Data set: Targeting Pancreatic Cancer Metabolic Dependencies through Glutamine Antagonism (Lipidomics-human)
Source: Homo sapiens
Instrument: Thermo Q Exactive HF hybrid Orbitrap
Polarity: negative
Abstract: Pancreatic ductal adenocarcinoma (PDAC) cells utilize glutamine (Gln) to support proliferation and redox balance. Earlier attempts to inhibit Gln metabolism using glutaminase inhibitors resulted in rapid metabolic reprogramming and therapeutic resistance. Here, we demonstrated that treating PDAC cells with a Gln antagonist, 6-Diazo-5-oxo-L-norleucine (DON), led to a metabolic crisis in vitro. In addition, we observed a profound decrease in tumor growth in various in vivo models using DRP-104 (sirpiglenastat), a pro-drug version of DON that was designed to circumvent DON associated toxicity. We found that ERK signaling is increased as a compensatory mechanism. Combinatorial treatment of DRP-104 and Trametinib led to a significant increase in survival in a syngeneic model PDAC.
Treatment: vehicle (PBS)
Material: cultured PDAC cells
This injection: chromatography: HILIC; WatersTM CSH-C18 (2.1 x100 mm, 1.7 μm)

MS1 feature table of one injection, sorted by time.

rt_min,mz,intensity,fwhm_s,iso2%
24.90,77.7687,2.4e4,15,-
24.90,288.8700,2.4e4,29,-
24.90,121.4745,2.3e4,17,-
24.90,348.0021,2.3e4,11,-
24.90,228.8059,2.3e4,17,-
24.90,121.5008,2.1e4,18,-
24.90,123.2903,2.0e4,22,-
24.90,292.9075,1.9e4,25,-
24.90,568.8108,1.9e4,15,-
24.90,77.7916,1.9e4,16,-
24.90,416.8404,1.9e4,25,-
24.90,328.8621,1.9e4,13,-
24.90,125.2405,1.8e4,23,-
24.92,77.7851,8.8e4,5,-
24.92,296.9067,8.7e4,20,-
24.92,121.4801,7.9e4,6,-
24.92,500.8126,7.8e4,25,-
24.92,244.9046,6.5e4,28,-
24.92,140.9467,6.1e4,23,-
24.92,470.8351,5.7e4,19,-
24.92,121.5470,4.7e4,12,-
24.92,121.5137,4.5e4,9,-
24.92,930.6848,4.4e4,13,-
24.92,652.7862,4.3e4,17,-
24.92,121.4780,4.2e4,13,-
24.92,157.1217,4.0e4,43,-
24.92,547.8264,4.0e4,15,-
24.92,154.9463,3.7e4,17,-
24.92,225.9679,3.0e4,18,-
24.92,683.4354,2.9e4,16,-
24.92,92.0239,2.8e4,14,-
24.92,629.7812,2.8e4,41,-
24.92,121.5099,2.4e4,11,-
24.92,313.9164,2.2e4,20,-
24.92,121.4168,2.1e4,23,-
24.92,315.4010,2.0e4,16,-
24.92,77.8082,2.0e4,18,-
24.92,77.7564,2.0e4,9,-
24.92,116.9489,1.9e4,27,-
24.94,368.8705,1.2e5,26,-
24.94,121.5237,4.2e4,6,-
24.94,77.7791,3.7e4,7,-
24.94,77.7677,3.5e4,10,-
24.94,134.9715,3.4e4,20,-
24.94,121.5367,3.2e4,17,-
24.94,378.8850,3.2e4,15,-
24.94,362.8895,3.2e4,12,-
24.94,121.4580,3.2e4,9,-
24.94,306.9204,3.1e4,25,-
24.94,207.0030,2.6e4,22,-
24.94,323.8977,2.2e4,21,-
24.94,524.8287,2.2e4,10,-
24.94,216.0059,2.0e4,5,-
24.94,141.9649,2.0e4,16,-
24.94,126.9033,1.9e4,13,-
24.94,674.7737,1.9e4,14,-
24.96,77.7399,8.2e4,7,-
24.96,77.7848,7.8e4,6,-
24.96,94.9627,7.5e4,27,-
24.96,266.9280,7.4e4,25,-
24.96,121.5486,6.4e4,13,-
24.96,162.4665,5.7e4,23,-
24.96,163.4534,5.3e4,21,-
24.96,125.8983,4.8e4,6,-
24.96,121.5024,4.5e4,13,-
24.96,166.9175,4.5e4,22,-
24.96,77.7628,4.4e4,9,-
24.96,474.8338,4.1e4,18,-
24.96,158.9330,4.0e4,27,-
24.96,389.8692,3.8e4,26,-
24.96,292.3964,3.8e4,16,-
24.96,185.9753,3.5e4,14,-
24.96,332.8998,3.5e4,10,-
24.96,280.9420,2.8e4,10,-
24.96,162.9349,2.8e4,18,-
24.96,440.6946,2.7e4,9,-
24.96,112.0502,2.6e4,45,-
24.96,220.2301,2.5e4,13,-
24.96,122.6434,2.3e4,26,-
24.96,256.2353,2.2e4,36,-
24.96,337.3883,2.0e4,17,-
24.96,188.3238,1.8e4,21,-
24.98,302.8988,7.1e4,27,-
24.98,140.9472,4.3e4,19,-
24.98,372.8923,3.7e4,21,-
24.98,222.8981,3.3e4,27,-
24.98,378.8719,2.8e4,21,-
24.98,142.9616,2.6e4,11,-
24.98,438.8634,2.5e4,22,-
24.98,121.5223,2.5e4,23,-
24.98,150.9606,2.2e4,23,-
24.98,77.7178,2.2e4,22,-
24.98,560.3130,2.0e4,9,-
24.98,196.8658,2.0e4,14,-
24.98,264.9071,1.9e4,12,-
24.98,376.8795,1.9e4,7,-
25.00,90.9858,5.9e4,22,-
25.00,100.9663,5.3e4,15,-
25.00,156.9774,3.4e4,29,-
25.00,130.9623,3.1e4,22,-
25.00,791.7362,3.0e4,13,-
25.00,194.8676,2.7e4,37,-
25.00,118.0077,2.5e4,107,-
25.00,462.8471,2.5e4,41,-
25.00,77.9684,2.3e4,27,-
25.00,682.7649,2.0e4,14,-
25.00,162.9883,1.9e4,7,-
25.00,160.9345,1.9e4,24,-
25.00,98.0231,1.8e4,35,-
25.02,188.9838,1.1e5,7,-
25.02,121.4831,8.3e4,6,-
25.02,77.7746,8.1e4,6,-
25.02,200.9563,7.0e4,33,-
25.02,166.0533,5.9e4,10,-
25.02,77.7858,5.7e4,4,-
25.02,77.7409,5.2e4,11,-
25.02,114.9362,4.6e4,19,-
25.02,158.9339,2.6e4,11,-
25.02,247.9113,2.4e4,7,-
25.02,121.5378,2.3e4,7,-
25.02,206.9361,2.1e4,10,-
25.02,77.7638,1.9e4,11,-
25.02,451.3411,1.9e4,9,-
25.04,121.5270,9.8e4,7,-
25.04,77.7748,7.5e4,7,-
25.04,77.7404,4.4e4,15,-
25.04,77.7299,2.5e4,27,-
25.04,226.9069,2.1e4,12,-
25.04,128.0337,1.9e4,10,-
25.06,556.8036,4.3e4,27,-
25.06,118.9406,4.2e4,26,-
25.06,101.9792,2.5e4,43,-
25.08,121.4842,6.5e4,6,-
25.08,190.9428,3.4e4,7,-
25.08,112.9841,3.0e4,23,-
25.08,101.9797,2.1e4,9,-
25.08,121.0281,1.9e4,9,-
25.10,294.8131,2.4e4,5,-
25.10,334.7868,2.4e4,5,-
25.10,134.9841,2.1e4,39,-
25.12,94.9628,6.8e4,19,-
25.12,77.7529,4.3e4,6,-
25.12,156.9068,4.1e4,16,-
25.12,156.9780,3.2e4,8,-
25.12,121.5295,2.8e4,5,-
25.12,121.5501,2.2e4,14,-
25.12,76.9810,2.1e4,50,-
25.12,181.9584,2.0e4,10,-
25.17,90.9853,4.8e4,5,-
25.17,409.8673,1.9e4,15,-
25.19,114.9365,4.4e4,5,-
25.23,95.0082,1.9e4,42,-
25.28,146.9646,6.8e4,23,-
25.28,361.8635,3.8e4,15,-
25.28,467.8274,2.1e4,19,-
25.28,447.8314,2.0e4,16,-
25.30,125.8987,3.0e4,29,-
25.30,414.8452,3.0e4,16,-
25.30,353.8745,2.3e4,18,34
25.32,96.9682,6.5e4,83,-
25.32,247.9110,2.2e4,15,-
25.35,308.8816,4.7e4,14,-
25.35,341.8674,3.4e4,15,-
25.35,157.1224,2.1e4,69,-
25.35,156.9078,2.0e4,24,-
25.37,140.9642,7.3e4,7,-
25.37,107.9328,6.5e4,99,-
25.37,300.8930,2.8e4,14,-
25.39,235.9034,4.3e4,14,-
25.42,90.9545,7.7e4,26,-
25.42,172.9570,7.6e4,36,-
25.42,255.9000,5.1e4,15,-
25.42,350.8686,2.4e4,15,-
25.42,416.8403,2.2e4,14,-
25.42,349.8545,1.8e4,12,-
25.44,114.9365,7.4e4,14,-
25.44,148.9604,3.4e4,29,-
25.44,310.8767,2.8e4,18,-
25.46,244.9047,6.1e4,17,-
25.46,410.8234,2.4e4,12,-
25.49,278.8804,3.9e4,17,-
25.49,190.9176,1.9e4,21,-
25.49,112.9844,1.9e4,29,-
25.51,90.9860,7.8e4,31,-
25.51,164.9383,4.2e4,17,-
25.51,344.8519,2.7e4,14,-
25.51,121.5285,2.1e4,9,-
25.51,121.4850,2.0e4,7,-
25.51,366.8419,1.9e4,12,-
25.51,190.9180,1.8e4,23,-
25.53,90.9855,6.9e4,24,-
25.55,178.9331,4.7e4,18,-
25.55,164.9386,4.3e4,17,-
25.55,360.8257,2.5e4,16,-
25.58,118.0077,3.1e4,42,-
25.58,121.4814,2.2e4,20,-
25.58,326.8504,2.0e4,17,-
25.58,91.0054,2.0e4,10,-
25.60,114.9365,6.3e4,7,-
25.60,94.9961,4.9e4,33,-
